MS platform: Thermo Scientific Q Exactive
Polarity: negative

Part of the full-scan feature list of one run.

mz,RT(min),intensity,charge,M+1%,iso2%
480.656,6.77,7.4e4,-,-,-
135.048,6.77,6.2e4,-,-,-
153.059,6.77,5.3e4,-,-,-
642.994,6.77,4.4e4,-,-,-
92.034,6.80,3.7e5,-,-,-
213.051,6.80,1.6e5,-,-,-
242.042,6.80,4.4e4,-,-,-
187.039,6.82,1.7e5,-,-,-
219.141,6.82,1.0e5,-,-,-
677.664,6.82,4.5e4,-,-,-
117.038,6.84,5.6e4,-,-,-
189.036,6.84,5.5e4,-,-,-
99.009,6.84,4.4e4,-,-,-
89.043,6.87,1.6e5,-,-,-
211.036,6.89,9.4e4,-,-,-
228.026,6.89,4.1e4,-,-,-
171.832,6.92,5.8e4,-,-,-
124.905,6.92,4.6e4,-,-,-
220.031,6.96,2.7e5,-,-,-
221.041,6.96,1.2e5,-,-,-
219.140,6.96,1.1e5,-,-,-
328.168,6.96,7.2e4,-,-,-
141.029,6.96,5.5e4,-,-,-
143.027,6.96,5.4e4,-,-,-
70.965,6.96,5.1e4,-,-,-
218.933,7.04,1.1e5,-,-,-
165.055,7.04,8.3e4,-,-,-
123.858,7.04,6.0e4,-,-,-
179.035,7.06,9.9e4,-,-,-
78.919,7.06,4.4e4,-,-,-
108.057,7.08,5.6e4,-,-,-
215.070,7.08,4.8e4,-,-,-
554.656,7.08,4.2e4,-,-,-
179.094,7.08,4.1e4,-,-,-
391.070,7.11,1.5e5,1,21,37
137.083,7.11,1.5e5,-,-,-
267.090,7.11,9.7e4,-,-,-
168.136,7.11,9.5e4,-,-,-
327.181,7.11,9.4e4,-,-,-
212.835,7.11,7.4e4,-,-,-
287.034,7.11,6.9e4,-,-,-
91.030,7.11,6.7e4,-,-,-
135.020,7.11,6.6e4,-,-,-
225.099,7.11,5.8e4,-,-,-
149.024,7.13,2.3e5,-,-,-
241.030,7.13,1.1e5,-,-,-
243.046,7.13,9.1e4,-,-,-
171.102,7.13,7.0e4,-,-,-
214.833,7.13,6.7e4,-,-,-
188.023,7.13,5.9e4,-,-,-
221.800,7.13,4.6e4,-,-,-
223.798,7.13,4.6e4,-,-,-
243.027,7.13,4.5e4,-,-,-
164.035,7.13,4.2e4,-,-,-
345.087,7.16,4.2e5,-,-,-
252.054,7.16,2.9e5,-,-,-
206.082,7.16,2.8e5,-,-,-
172.088,7.16,1.4e5,-,-,-
192.066,7.16,1.4e5,-,-,-
216.078,7.16,1.3e5,-,-,-
254.051,7.16,9.6e4,-,-,-
327.077,7.16,7.1e4,-,-,-
219.077,7.16,4.8e4,-,-,-
224.165,7.18,1.4e5,-,-,-
136.862,7.18,1.3e5,-,-,-
147.066,7.18,1.2e5,-,-,-
188.035,7.18,1.1e5,-,-,-
874.671,7.18,7.8e4,-,-,-
178.051,7.21,8.9e4,-,-,-
729.337,7.21,7.0e4,-,-,-
134.866,7.23,4.4e5,-,-,-
836.008,7.23,3.2e5,-,-,-
692.670,7.23,2.1e5,-,-,-
596.495,7.23,1.6e5,-,-,-
622.997,7.23,1.4e5,-,-,-
621.998,7.23,1.4e5,-,-,-
624.995,7.23,1.3e5,-,-,-
625.993,7.23,1.3e5,1,48,-
784.003,7.23,1.1e5,-,-,-
872.008,7.23,9.6e4,-,-,-
765.338,7.23,8.7e4,-,-,-
695.000,7.23,7.9e4,-,-,-
943.012,7.23,6.2e4,-,-,-
463.488,7.23,5.0e4,-,-,-
620.001,7.23,4.6e4,-,-,-
697.662,7.23,4.2e4,-,-,-
732.665,7.23,4.1e4,-,-,-
837.339,7.25,2.7e5,1,19,-
623.996,7.25,2.1e5,-,-,-
597.494,7.25,1.8e5,-,-,-
598.492,7.25,1.7e5,-,-,-
595.497,7.25,1.7e5,-,-,-
542.493,7.25,1.4e5,-,-,-
519.986,7.25,1.4e5,-,-,-
658.665,7.25,1.3e5,-,-,-
594.499,7.25,1.0e5,-,-,-
621.000,7.25,9.1e4,-,-,-
606.328,7.25,9.0e4,-,-,-
800.672,7.25,9.0e4,-,-,-
730.668,7.25,8.8e4,3,74,-
